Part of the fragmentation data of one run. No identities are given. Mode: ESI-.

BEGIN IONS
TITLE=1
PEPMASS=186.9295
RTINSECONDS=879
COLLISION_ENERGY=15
60.1462 64
112.4629 13
115.6427 28
118.9428 100
167.4525 18
175.9916 43
END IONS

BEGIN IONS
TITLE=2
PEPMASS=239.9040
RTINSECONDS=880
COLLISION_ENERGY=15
96.9586 75
131.8970 47
143.8934 82
145.8914 100
150.9202 51
151.8875 46
152.8948 90
161.8918 74
164.8978 44
177.9075 79
END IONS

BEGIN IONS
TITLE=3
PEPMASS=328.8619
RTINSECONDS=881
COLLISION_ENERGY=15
95.9528 16
118.9417 73
147.8922 10
167.8844 13
168.8890 12
227.8456 10
227.8521 14
245.8589 26
260.8734 100
261.8736 10
END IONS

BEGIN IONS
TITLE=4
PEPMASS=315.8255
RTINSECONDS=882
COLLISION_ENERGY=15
103.9199 20
103.9280 15
136.9220 88
167.8821 100
180.9134 39
204.9081 17
209.8746 17
247.8369 98
249.8490 16
270.8303 34
END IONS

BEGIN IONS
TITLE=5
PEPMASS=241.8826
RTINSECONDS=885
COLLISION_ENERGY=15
98.9547 59
132.9040 48
151.8868 95
152.8954 71
162.8942 62
164.8952 100
174.9532 51
207.8595 70
209.8650 52
223.8606 63
END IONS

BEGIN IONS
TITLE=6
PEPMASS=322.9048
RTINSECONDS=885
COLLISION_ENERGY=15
118.9430 11
144.8675 14
167.9173 10
183.0121 15
186.9319 49
254.8566 100
256.8534 25
276.8517 10
280.1944 8
285.8214 8
END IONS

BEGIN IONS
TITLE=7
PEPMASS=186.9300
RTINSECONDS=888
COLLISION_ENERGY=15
78.9582 43
118.9435 100
141.1005 28
141.8906 30
172.9570 39
END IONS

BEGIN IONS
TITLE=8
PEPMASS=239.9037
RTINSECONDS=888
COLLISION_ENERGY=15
88.9318 42
89.9405 100
96.9613 65
98.9652 44
148.9013 54
149.9075 85
149.9205 54
150.9167 60
152.8996 54
162.8923 95
END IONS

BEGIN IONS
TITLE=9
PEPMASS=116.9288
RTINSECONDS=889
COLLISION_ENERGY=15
99.9266 48
100.9263 100
END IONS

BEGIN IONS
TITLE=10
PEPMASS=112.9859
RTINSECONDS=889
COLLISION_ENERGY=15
99.9245 100
END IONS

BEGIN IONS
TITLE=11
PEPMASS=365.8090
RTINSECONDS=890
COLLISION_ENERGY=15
147.8894 20
167.8833 27
227.8436 60
227.8502 97
229.9115 19
230.8957 18
245.8594 100
287.8299 35
347.8033 24
359.7557 25
END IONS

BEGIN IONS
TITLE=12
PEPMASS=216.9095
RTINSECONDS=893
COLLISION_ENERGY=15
97.0490 89
99.9246 83
128.8743 57
130.8854 100
END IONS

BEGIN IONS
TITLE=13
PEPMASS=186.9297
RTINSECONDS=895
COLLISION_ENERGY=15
69.9339 30
78.9594 84
80.9935 27
95.9531 61
118.9428 100
142.9385 36
158.8924 29
159.8929 47
167.8724 30
END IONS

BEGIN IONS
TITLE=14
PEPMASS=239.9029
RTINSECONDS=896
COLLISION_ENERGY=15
96.9594 57
136.9200 51
150.9154 42
151.8886 69
151.9014 36
152.8966 100
153.8854 36
170.8890 39
222.8615 62
224.8607 41
END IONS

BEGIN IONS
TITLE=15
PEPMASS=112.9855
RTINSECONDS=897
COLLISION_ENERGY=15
99.9245 100
END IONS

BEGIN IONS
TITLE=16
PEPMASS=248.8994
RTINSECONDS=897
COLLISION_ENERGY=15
96.9610 23
103.9213 17
135.9146 41
136.9233 44
136.9334 15
138.9571 14
167.8834 67
167.8940 14
180.9127 100
237.8335 14
END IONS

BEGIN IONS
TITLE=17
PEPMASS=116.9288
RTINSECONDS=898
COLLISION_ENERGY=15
53.6243 36
95.9538 56
99.9261 100
END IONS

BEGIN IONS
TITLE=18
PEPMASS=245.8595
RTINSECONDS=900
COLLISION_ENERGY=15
103.9191 13
136.9216 47
152.9188 24
167.8826 100
168.0498 15
168.8905 23
180.9098 55
183.9137 18
227.8447 12
243.8768 10
END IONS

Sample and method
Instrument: Waters SYNAPT G2-S
